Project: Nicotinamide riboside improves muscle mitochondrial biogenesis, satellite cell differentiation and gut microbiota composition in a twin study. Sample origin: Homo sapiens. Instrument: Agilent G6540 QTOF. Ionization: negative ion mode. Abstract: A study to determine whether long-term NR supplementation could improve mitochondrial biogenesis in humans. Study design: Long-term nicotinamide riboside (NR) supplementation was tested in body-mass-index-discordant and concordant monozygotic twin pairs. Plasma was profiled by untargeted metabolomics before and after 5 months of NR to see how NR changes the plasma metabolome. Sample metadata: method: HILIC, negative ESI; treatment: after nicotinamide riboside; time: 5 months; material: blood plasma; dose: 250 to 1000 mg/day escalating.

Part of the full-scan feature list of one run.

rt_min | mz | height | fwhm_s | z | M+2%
4.19 | 653.002 | 9.5e2 | 21 | - | -
4.19 | 740.994 | 9.0e2 | 6 | - | -
4.19 | 661.000 | 8.9e2 | 10 | - | -
4.19 | 831.004 | 8.8e2 | 11 | - | -
4.19 | 733.000 | 8.6e2 | 21 | - | -
4.19 | 684.999 | 8.4e2 | 23 | - | -
4.20 | 400.994 | 1.1e3 | 9 | - | -
4.20 | 709.005 | 1.1e3 | 13 | - | -
4.20 | 534.998 | 1.1e3 | 26 | - | -
4.20 | 811.009 | 1.0e3 | 28 | - | -
4.20 | 665.001 | 9.9e2 | 32 | - | -
4.20 | 779.006 | 9.3e2 | 22 | - | -
4.20 | 627.004 | 8.8e2 | 5 | - | -
4.20 | 638.999 | 8.6e2 | 30 | - | -
4.20 | 320.998 | 8.5e2 | 6 | - | -
4.21 | 382.994 | 1.2e3 | 9 | - | -
4.21 | 701.002 | 1.2e3 | 18 | - | -
4.21 | 332.996 | 1.1e3 | 5 | - | -
4.21 | 687.002 | 1.1e3 | 46 | - | -
4.21 | 693.004 | 9.8e2 | 10 | - | -
4.21 | 569.003 | 9.7e2 | 28 | - | -
4.21 | 689.000 | 8.7e2 | 28 | - | -
4.21 | 710.999 | 8.7e2 | 16 | - | -
4.21 | 777.003 | 8.4e2 | 32 | - | -
4.21 | 328.987 | 8.4e2 | 8 | - | -
4.22 | 448.993 | 1.1e3 | 6 | - | -
4.22 | 285.000 | 1.1e3 | 5 | - | -
4.22 | 302.992 | 1.1e3 | 8 | - | -
4.22 | 671.003 | 1.1e3 | 5 | - | -
4.22 | 565.001 | 1.0e3 | 26 | - | -
4.22 | 464.996 | 1.0e3 | 12 | - | -
4.22 | 544.991 | 9.3e2 | 9 | - | -
4.22 | 442.996 | 9.1e2 | 25 | - | -
4.23 | 444.991 | 1.1e3 | 8 | - | -
4.23 | 366.997 | 1.1e3 | 18 | - | -
4.23 | 617.005 | 1.1e3 | 12 | - | -
4.23 | 344.992 | 1.0e3 | 6 | - | -
4.23 | 677.002 | 1.0e3 | 24 | - | -
4.23 | 513.003 | 9.0e2 | 3 | - | -
4.23 | 647.002 | 8.8e2 | 28 | - | -
4.23 | 744.995 | 8.4e2 | 16 | - | -
4.23 | 743.006 | 8.1e2 | 21 | - | -
4.24 | 360.993 | 1.2e3 | 8 | - | -
4.24 | 506.993 | 1.1e3 | 20 | - | -
4.24 | 318.994 | 1.1e3 | 4 | - | -
4.24 | 705.002 | 1.1e3 | 53 | - | -
4.24 | 510.999 | 1.1e3 | 29 | - | -
4.24 | 592.998 | 1.0e3 | 24 | - | -
4.24 | 426.992 | 9.3e2 | 6 | - | -
4.24 | 404.991 | 9.3e2 | 7 | - | -
4.24 | 721.006 | 9.2e2 | 7 | - | -
4.24 | 524.993 | 8.9e2 | 22 | - | -
4.24 | 372.999 | 8.7e2 | 12 | - | -
4.24 | 694.992 | 8.6e2 | 19 | - | -
4.24 | 570.993 | 8.1e2 | 6 | - | -
4.25 | 781.006 | 9.9e2 | 17 | - | -
4.25 | 412.995 | 9.7e2 | 18 | - | -
4.25 | 645.000 | 9.6e2 | 15 | - | -
4.25 | 682.998 | 9.2e2 | 5 | - | -
4.26 | 514.999 | 1.1e3 | 21 | - | -
4.26 | 504.999 | 1.1e3 | 30 | - | -
4.26 | 386.996 | 1.1e3 | 4 | - | -
4.26 | 346.996 | 1.0e3 | 33 | - | -
4.26 | 670.995 | 8.1e2 | 6 | - | -
4.26 | 492.994 | 8.1e2 | 6 | - | -
4.27 | 376.987 | 1.1e3 | 7 | - | -
4.27 | 821.007 | 8.5e2 | 42 | - | -
4.28 | 466.995 | 1.2e3 | 27 | - | -
4.28 | 542.998 | 1.2e3 | 42 | - | -
4.28 | 626.998 | 1.1e3 | 13 | - | -
4.28 | 660.997 | 8.3e2 | 5 | - | -
4.29 | 750.997 | 8.3e2 | 11 | - | -
4.29 | 600.999 | 8.1e2 | 6 | - | -
4.30 | 354.994 | 1.1e3 | 19 | - | -
4.30 | 522.994 | 9.9e2 | 5 | - | -
4.30 | 679.000 | 9.5e2 | 25 | - | -
4.30 | 697.002 | 9.3e2 | 28 | - | -
4.30 | 823.009 | 8.2e2 | 11 | 1 | -
4.30 | 861.011 | 8.1e2 | 5 | - | -
4.31 | 563.001 | 1.1e3 | 51 | - | -
4.31 | 383.000 | 1.0e3 | 7 | - | -
4.31 | 292.987 | 9.0e2 | 17 | - | -
4.31 | 702.998 | 8.9e2 | 17 | - | -
4.31 | 556.997 | 8.5e2 | 18 | - | -
4.31 | 669.012 | 8.3e2 | 5 | - | -
4.32 | 338.995 | 1.1e3 | 18 | - | -
4.32 | 304.985 | 9.8e2 | 9 | - | -
4.32 | 616.996 | 9.4e2 | 10 | - | -
4.32 | 438.994 | 9.0e2 | 10 | - | -
4.32 | 584.996 | 8.8e2 | 4 | - | -
4.33 | 454.997 | 1.0e3 | 31 | - | -
4.33 | 444.985 | 1.0e3 | 12 | - | -
4.33 | 805.002 | 1.0e3 | 24 | - | -
4.33 | 560.995 | 9.7e2 | 23 | - | -
4.33 | 412.999 | 9.1e2 | 7 | - | -
4.33 | 722.994 | 8.5e2 | 9 | - | -
4.33 | 815.005 | 8.3e2 | 32 | - | -
4.33 | 652.997 | 8.3e2 | 12 | - | -
4.34 | 406.993 | 1.2e3 | 11 | - | -
4.34 | 394.990 | 1.0e3 | 6 | - | -
4.34 | 352.997 | 9.7e2 | 18 | - | -
4.34 | 669.000 | 9.7e2 | 23 | - | -
4.34 | 348.995 | 9.6e2 | 8 | - | -
4.35 | 130.993 | 1.1e3 | 38 | - | -
4.35 | 314.987 | 8.5e2 | 10 | - | -
4.36 | 643.005 | 9.8e2 | 6 | - | -
4.36 | 336.994 | 9.6e2 | 20 | - | -
4.36 | 580.994 | 9.1e2 | 9 | - | -
4.37 | 501.000 | 9.2e2 | 12 | - | -
4.38 | 417.001 | 1.2e3 | 5 | - | -
4.38 | 334.996 | 1.1e3 | 17 | - | -
4.38 | 522.995 | 1.0e3 | 5 | - | -
4.38 | 726.999 | 9.2e2 | 8 | - | -
4.38 | 663.007 | 9.1e2 | 8 | - | -
4.38 | 675.001 | 8.9e2 | 31 | - | -
4.38 | 671.002 | 8.7e2 | 9 | - | -
4.38 | 731.002 | 8.6e2 | 20 | - | -
4.39 | 538.997 | 1.2e3 | 22 | - | -
4.39 | 588.999 | 1.2e3 | 39 | - | -
4.39 | 498.996 | 1.0e3 | 13 | - | -
4.39 | 362.987 | 9.7e2 | 10 | - | -
4.39 | 448.997 | 8.7e2 | 7 | - | -
4.39 | 492.993 | 8.6e2 | 15 | - | -
4.39 | 620.998 | 8.6e2 | 13 | - | -
4.39 | 772.999 | 8.0e2 | 4 | - | -
4.40 | 544.997 | 1.0e3 | 6 | - | -
4.40 | 579.003 | 8.6e2 | 16 | - | -
4.40 | 340.997 | 8.6e2 | 15 | - | -
4.40 | 732.999 | 8.4e2 | 16 | - | -
4.40 | 398.993 | 8.4e2 | 7 | - | -
4.40 | 590.991 | 8.1e2 | 14 | - | -
4.40 | 803.005 | 8.1e2 | 21 | - | -
4.41 | 300.991 | 1.1e3 | 8 | - | -
4.41 | 632.998 | 1.0e3 | 17 | - | -
4.41 | 382.994 | 9.1e2 | 9 | - | -
4.41 | 719.001 | 8.9e2 | 7 | - | -
4.41 | 642.996 | 8.8e2 | 12 | - | -
4.41 | 552.992 | 8.8e2 | 11 | - | -
4.41 | 460.991 | 8.7e2 | 12 | - | -
4.41 | 370.995 | 8.5e2 | 18 | - | -
4.41 | 352.991 | 8.1e2 | 4 | - | -
4.42 | 390.997 | 1.2e3 | 20 | - | -
4.42 | 540.997 | 1.2e3 | 31 | - | -
4.42 | 481.001 | 1.0e3 | 11 | - | -
4.42 | 651.001 | 1.0e3 | 20 | - | -
4.42 | 526.996 | 9.9e2 | 31 | - | -
4.42 | 462.997 | 9.9e2 | 18 | - | -
4.42 | 450.988 | 9.7e2 | 12 | - | -
4.42 | 292.987 | 9.7e2 | 12 | - | -
4.42 | 570.998 | 9.3e2 | 15 | - | -
4.42 | 753.005 | 8.9e2 | 9 | - | -
4.42 | 893.006 | 8.1e2 | 56 | - | -
4.42 | 915.014 | 8.0e2 | 19 | - | -
4.43 | 494.993 | 1.1e3 | 32 | - | -
4.43 | 430.997 | 1.0e3 | 9 | - | -
4.43 | 583.001 | 9.8e2 | 13 | - | -
4.43 | 813.005 | 9.6e2 | 14 | - | -
4.43 | 512.997 | 9.6e2 | 10 | - | -
4.43 | 508.991 | 9.1e2 | 13 | - | -
4.43 | 609.001 | 8.8e2 | 13 | - | -
4.43 | 447.001 | 8.8e2 | 4 | - | -
4.43 | 613.004 | 8.4e2 | 9 | - | -
4.43 | 464.995 | 8.3e2 | 4 | - | -
4.43 | 414.998 | 8.3e2 | 4 | - | -
4.43 | 667.000 | 8.1e2 | 16 | - | -
4.43 | 576.992 | 8.0e2 | 13 | - | -
4.44 | 350.994 | 1.2e3 | 13 | - | -
4.44 | 400.991 | 1.1e3 | 13 | - | -
4.44 | 575.000 | 1.1e3 | 22 | - | -
4.44 | 468.996 | 1.1e3 | 13 | - | -
4.44 | 226.996 | 1.0e3 | 18 | - | -
4.44 | 439.001 | 1.0e3 | 7 | - | -
4.44 | 432.998 | 9.8e2 | 17 | - | -
4.44 | 686.999 | 9.2e2 | 17 | - | -
4.44 | 602.996 | 8.5e2 | 9 | - | -
4.45 | 296.997 | 1.0e3 | 13 | - | -
4.45 | 436.997 | 9.3e2 | 8 | - | -
4.45 | 332.999 | 9.2e2 | 8 | - | -
4.45 | 775.005 | 8.5e2 | 11 | - | -
4.45 | 662.997 | 8.2e2 | 8 | - | -
4.46 | 801.004 | 9.2e2 | 14 | - | -
4.46 | 362.994 | 9.1e2 | 4 | - | -
4.46 | 649.006 | 9.0e2 | 4 | - | -
4.46 | 442.995 | 8.7e2 | 6 | - | -
4.46 | 404.999 | 8.3e2 | 6 | - | -
4.46 | 743.008 | 8.1e2 | 2 | - | -
4.47 | 356.994 | 1.2e3 | 14 | - | -
4.47 | 180.989 | 1.1e3 | 43 | - | -
4.47 | 598.999 | 9.1e2 | 16 | - | -
4.47 | 566.995 | 8.2e2 | 8 | - | -
4.48 | 484.996 | 1.1e3 | 15 | - | -
4.48 | 423.001 | 1.0e3 | 6 | - | -
4.48 | 280.986 | 9.5e2 | 9 | - | -
4.48 | 1033.994 | 8.7e2 | 33 | - | -
4.48 | 735.005 | 8.5e2 | 9 | - | -
4.49 | 306.997 | 1.1e3 | 12 | - | -
4.49 | 520.998 | 9.6e2 | 12 | - | -
4.49 | 400.999 | 9.3e2 | 5 | - | -
4.49 | 564.993 | 9.2e2 | 7 | - | -
4.49 | 544.990 | 8.8e2 | 4 | - | -
4.49 | 725.007 | 8.6e2 | 10 | - | -
4.49 | 752.999 | 8.5e2 | 7 | - | -
4.49 | 713.007 | 8.3e2 | 6 | - | -
4.49 | 601.003 | 8.1e2 | 11 | - | -
4.50 | 376.990 | 1.2e3 | 17 | - | -
4.50 | 448.994 | 8.7e2 | 10 | - | -
4.50 | 580.997 | 8.4e2 | 8 | - | -
4.50 | 644.993 | 8.2e2 | 7 | - | -
4.50 | 749.003 | 8.1e2 | 9 | - | -
4.51 | 458.992 | 1.1e3 | 9 | - | -
4.51 | 622.998 | 1.0e3 | 15 | - | -
4.51 | 682.996 | 9.8e2 | 14 | - | -
4.51 | 558.995 | 8.9e2 | 13 | - | -
4.51 | 465.001 | 8.6e2 | 7 | - | -
4.51 | 721.005 | 8.3e2 | 5 | - | -
4.51 | 488.994 | 8.0e2 | 6 | - | -
4.51 | 562.995 | 8.0e2 | 7 | - | -
4.52 | 322.996 | 1.1e3 | 5 | - | -
4.52 | 402.995 | 1.0e3 | 7 | - | -
4.52 | 470.996 | 9.9e2 | 18 | - | -
4.52 | 567.004 | 8.7e2 | 9 | - | -
4.52 | 663.007 | 8.6e2 | 5 | - | -
4.52 | 426.989 | 8.4e2 | 4 | - | -
4.52 | 563.003 | 8.3e2 | 9 | - | -
4.52 | 614.995 | 8.2e2 | 5 | - | -
4.53 | 438.993 | 1.1e3 | 4 | - | -
4.53 | 434.999 | 9.8e2 | 8 | - | -
4.53 | 584.999 | 9.1e2 | 9 | - | -
4.53 | 258.999 | 8.7e2 | 12 | - | -
4.53 | 616.999 | 8.3e2 | 7 | - | -
4.53 | 650.998 | 8.2e2 | 8 | - | -
4.53 | 633.007 | 8.1e2 | 6 | - | -
4.54 | 523.000 | 1.1e3 | 16 | - | -
4.54 | 422.996 | 9.7e2 | 4 | - | -
4.54 | 829.004 | 8.7e2 | 10 | - | -
4.54 | 543.002 | 8.5e2 | 6 | - | -
4.55 | 574.994 | 8.5e2 | 2 | - | -
4.55 | 504.996 | 8.3e2 | 5 | - | -
4.57 | 1166.792 | 1.2e3 | 4 | - | -
4.65 | 1404.746 | 1.2e3 | 7 | - | -
4.67 | 1030.815 | 1.1e3 | 6 | - | -
4.67 | 1472.734 | 9.5e2 | 9 | - | -
4.68 | 962.828 | 1.2e3 | 8 | - | -
4.68 | 1268.773 | 1.2e3 | 10 | - | -
4.68 | 1336.760 | 1.2e3 | 9 | - | -
4.68 | 894.842 | 1.1e3 | 8 | - | -
4.68 | 1234.779 | 9.5e2 | 10 | - | -
4.71 | 826.853 | 8.4e2 | 12 | - | -
4.72 | 758.865 | 8.1e2 | 13 | - | -
4.73 | 476.993 | 9.4e2 | 4 | - | -
4.74 | 314.990 | 9.4e2 | 15 | - | -
4.74 | 574.994 | 8.4e2 | 12 | - | -
4.76 | 462.997 | 8.7e2 | 15 | - | -
4.77 | 687.002 | 9.7e2 | 6 | - | -
4.77 | 408.997 | 9.4e2 | 4 | - | -
4.77 | 430.994 | 8.5e2 | 13 | - | -
4.78 | 540.995 | 1.1e3 | 13 | - | -
4.78 | 374.990 | 1.1e3 | 6 | - | -
4.78 | 408.992 | 1.0e3 | 6 | - | -
4.78 | 376.993 | 9.6e2 | 7 | - | -
4.78 | 536.998 | 8.9e2 | 10 | - | -
4.78 | 394.993 | 8.5e2 | 4 | - | -
4.79 | 506.998 | 9.0e2 | 23 | - | -
4.79 | 458.992 | 9.0e2 | 8 | - | -
4.80 | 370.996 | 9.0e2 | 8 | - | -
4.80 | 646.855 | 8.4e2 | 10 | - | -
4.80 | 621.003 | 8.0e2 | 24 | - | -
4.81 | 438.993 | 8.9e2 | 10 | - | -
4.81 | 418.996 | 8.9e2 | 8 | - | -
4.81 | 470.995 | 8.7e2 | 6 | - | -
4.81 | 391.001 | 8.3e2 | 11 | - | -
4.81 | 420.996 | 8.2e2 | 7 | - | -
4.81 | 512.997 | 8.1e2 | 15 | - | -
4.82 | 599.002 | 8.8e2 | 20 | - | -
4.83 | 376.988 | 1.2e3 | 15 | - | -
4.83 | 583.002 | 9.8e2 | 13 | - | -
4.83 | 596.996 | 8.5e2 | 11 | - | -
4.83 | 186.103 | 8.4e2 | 17 | - | -
4.84 | 601.000 | 8.7e2 | 7 | - | -
4.84 | 406.998 | 8.5e2 | 4 | - | -
4.85 | 578.867 | 1.0e3 | 10 | - | -
4.85 | 341.005 | 1.0e3 | 5 | - | -
4.85 | 402.997 | 9.0e2 | 21 | - | -
4.85 | 382.996 | 8.7e2 | 15 | - | -
4.85 | 366.991 | 8.2e2 | 10 | - | -
4.86 | 308.999 | 1.1e3 | 9 | - | -
4.86 | 368.991 | 1.0e3 | 15 | - | -
4.86 | 558.996 | 9.6e2 | 4 | - | -
4.86 | 500.989 | 8.9e2 | 4 | - | -
4.86 | 528.997 | 8.6e2 | 5 | - | -
4.87 | 390.996 | 1.1e3 | 6 | - | -
4.88 | 450.993 | 8.5e2 | 12 | - | -
4.88 | 259.000 | 8.5e2 | 12 | - | -
4.89 | 542.996 | 9.2e2 | 12 | - | -
4.89 | 306.921 | 8.6e2 | 6 | - | -
4.89 | 344.986 | 8.5e2 | 8 | - | -
4.89 | 714.844 | 8.0e2 | 11 | - | -
4.90 | 456.997 | 9.4e2 | 5 | - | -
4.91 | 426.989 | 1.1e3 | 7 | - | -
4.91 | 602.996 | 8.0e2 | 20 | - | -
4.92 | 326.987 | 1.1e3 | 5 | - | -
4.92 | 580.992 | 9.3e2 | 4 | - | -
4.92 | 558.992 | 9.0e2 | 9 | - | -
4.92 | 570.990 | 8.0e2 | 9 | - | -
4.93 | 296.999 | 8.0e2 | 3 | - | -
4.94 | 235.009 | 1.0e3 | 5 | - | -
4.94 | 569.001 | 9.2e2 | 25 | - | -
4.94 | 384.994 | 8.9e2 | 6 | - | -
4.94 | 334.997 | 8.5e2 | 9 | - | -
4.95 | 582.995 | 9.3e2 | 26 | - | -
4.95 | 637.006 | 8.2e2 | 21 | - | -
4.96 | 432.998 | 9.4e2 | 13 | - | -
4.96 | 584.994 | 9.0e2 | 6 | - | -
4.96 | 618.997 | 8.4e2 | 4 | - | -
4.96 | 370.993 | 8.2e2 | 5 | - | -
4.97 | 522.999 | 9.5e2 | 4 | - | -
4.97 | 456.994 | 9.1e2 | 25 | - | -
4.97 | 586.999 | 9.0e2 | 13 | - | -
4.97 | 306.999 | 8.4e2 | 4 | - | -
4.97 | 616.999 | 8.3e2 | 21 | - | -
4.97 | 444.988 | 8.2e2 | 7 | - | -
4.97 | 675.005 | 8.1e2 | 10 | - | -
4.98 | 388.996 | 1.1e3 | 10 | - | -
4.98 | 486.999 | 8.6e2 | 12 | - | -
4.98 | 694.995 | 8.4e2 | 9 | - | -
4.98 | 430.996 | 8.0e2 | 18 | - | -
4.99 | 500.998 | 8.2e2 | 5 | - | -
4.99 | 779.004 | 8.0e2 | 17 | - | -
5.00 | 438.994 | 1.1e3 | 13 | - | -
5.00 | 488.995 | 1.1e3 | 25 | - | -
5.00 | 604.998 | 1.1e3 | 20 | - | -
5.00 | 318.986 | 1.0e3 | 23 | - | -
5.00 | 663.004 | 8.4e2 | 9 | - | -
5.01 | 404.999 | 1.1e3 | 16 | - | -
5.01 | 529.001 | 9.1e2 | 11 | - | -
5.01 | 464.999 | 9.0e2 | 20 | - | -
5.01 | 494.988 | 8.9e2 | 11 | - | -
5.01 | 280.983 | 8.7e2 | 7 | - | -
5.01 | 717.005 | 8.2e2 | 21 | - | -
5.02 | 350.993 | 1.1e3 | 18 | - | -
5.02 | 154.974 | 9.2e2 | 15 | - | -
5.02 | 711.002 | 8.9e2 | 10 | - | -
5.02 | 462.993 | 8.9e2 | 7 | - | -
5.02 | 613.005 | 8.4e2 | 10 | - | -
5.02 | 677.000 | 8.3e2 | 20 | - | -
5.02 | 240.990 | 8.1e2 | 5 | - | -
5.02 | 547.006 | 8.0e2 | 7 | - | -
5.03 | 500.992 | 1.0e3 | 7 | - | -
5.03 | 396.993 | 1.0e3 | 24 | - | -
5.03 | 550.997 | 9.9e2 | 39 | - | -
5.03 | 585.000 | 9.2e2 | 7 | - | -
5.03 | 532.997 | 8.6e2 | 23 | - | -
5.03 | 704.999 | 8.6e2 | 15 | - | -
5.03 | 436.994 | 8.5e2 | 15 | - | -
5.03 | 530.995 | 8.5e2 | 11 | - | -
5.03 | 426.994 | 8.4e2 | 4 | - | -
5.03 | 508.999 | 8.4e2 | 5 | - | -
5.03 | 678.999 | 8.3e2 | 23 | - | -
5.03 | 518.993 | 8.3e2 | 13 | - | -
5.03 | 594.991 | 8.3e2 | 9 | - | -
5.04 | 341.003 | 1.1e3 | 6 | - | -
5.04 | 580.994 | 1.0e3 | 10 | - | -
5.04 | 549.000 | 9.5e2 | 21 | - | -
5.04 | 348.996 | 8.6e2 | 30 | - | -
5.04 | 619.002 | 8.2e2 | 10 | - | -
5.05 | 332.997 | 1.0e3 | 59 | - | -
5.05 | 422.999 | 9.7e2 | 4 | - | -
5.05 | 336.992 | 8.7e2 | 13 | - | -
5.05 | 272.997 | 8.1e2 | 9 | - | -
5.06 | 394.992 | 1.2e3 | 7 | - | -
5.06 | 322.994 | 1.0e3 | 20 | - | -
5.07 | 665.001 | 8.3e2 | 17 | - | -
5.07 | 360.992 | 8.0e2 | 21 | - | -
5.08 | 472.998 | 8.9e2 | 15 | - | -
5.09 | 572.997 | 8.9e2 | 26 | - | -
5.09 | 730.997 | 8.4e2 | 17 | - | -
5.11 | 524.998 | 9.9e2 | 31 | - | -
5.11 | 290.993 | 8.1e2 | 4 | - | -
5.12 | 366.991 | 8.2e2 | 15 | - | -
5.13 | 651.001 | 1.0e3 | 32 | - | -
5.13 | 372.994 | 9.4e2 | 15 | - | -
5.14 | 330.989 | 9.4e2 | 16 | - | -
5.14 | 466.997 | 9.3e2 | 10 | - | -
5.14 | 433.003 | 9.1e2 | 9 | - | -
5.14 | 498.998 | 8.8e2 | 11 | - | -
5.14 | 396.992 | 8.4e2 | 7 | - | -
5.14 | 132.868 | 8.0e2 | 10 | - | -
5.15 | 462.997 | 1.1e3 | 22 | - | -
5.15 | 468.994 | 9.3e2 | 9 | - | -
5.15 | 665.007 | 9.3e2 | 7 | - | -
5.15 | 451.000 | 8.8e2 | 9 | - | -
5.15 | 476.986 | 8.3e2 | 3 | - | -
5.16 | 406.994 | 1.1e3 | 29 | - | -
5.16 | 508.982 | 1.0e3 | 6 | - | -
5.16 | 368.994 | 1.0e3 | 8 | - | -
5.16 | 434.992 | 1.0e3 | 7 | - | -
5.16 | 496.999 | 8.7e2 | 12 | - | -
5.16 | 659.001 | 8.5e2 | 35 | - | -
5.18 | 306.997 | 1.2e3 | 23 | - | -
5.18 | 452.996 | 1.1e3 | 32 | - | -
